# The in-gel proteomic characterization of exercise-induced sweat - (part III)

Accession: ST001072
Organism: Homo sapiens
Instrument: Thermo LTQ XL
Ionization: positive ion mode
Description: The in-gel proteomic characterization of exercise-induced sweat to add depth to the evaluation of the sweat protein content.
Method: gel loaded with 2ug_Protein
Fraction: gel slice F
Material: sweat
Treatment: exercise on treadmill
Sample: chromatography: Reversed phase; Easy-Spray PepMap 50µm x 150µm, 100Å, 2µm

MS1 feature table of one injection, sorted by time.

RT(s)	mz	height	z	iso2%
2583	1296.601	1.2e4	-	-
2592	900.477	7.3e4	2	-
2592	906.931	6.4e4	-	-
2592	1207.572	4.9e4	-	-
2592	721.341	3.5e4	-	-
2592	907.182	3.4e4	-	-
2592	1208.239	1.7e4	-	-
2592	833.189	1.5e4	-	-
2592	896.003	1.3e4	-	-
2600	1363.615	2.6e4	-	-
2600	1334.805	1.6e4	-	-
2600	1366.816	1.5e4	-	-
2617	783.376	3.9e4	-	-
2617	1331.804	1.3e4	-	-
2625	1127.080	7.4e4	-	-
2625	899.261	6.1e4	-	-
2625	1127.330	5.5e4	-	-
2625	898.860	5.3e4	-	-
2625	725.546	5.1e4	-	-
2625	1127.580	4.7e4	-	-
2633	898.460	6.8e4	3	-
2633	992.524	4.1e4	-	-
2641	1125.689	4.7e4	-	-
2641	1462.052	4.4e4	-	-
2641	1096.278	3.9e4	-	-
2641	1096.076	3.8e4	-	-
2641	1125.488	2.4e4	-	-
2650	855.411	7.7e4	-	-
2650	1147.094	7.5e4	-	-
2650	1114.584	7.4e4	-	-
2650	1114.831	6.4e4	-	-
2650	797.274	6.2e4	-	-
2650	797.703	4.2e4	-	-
2657	1179.572	7.7e4	1	-
2657	809.067	7.6e4	3	-
2657	1178.593	7.2e4	-	-
2657	1264.630	6.9e4	-	-
2657	912.476	6.3e4	-	-
2657	926.981	6.2e4	-	-
2657	1491.758	6.0e4	-	-
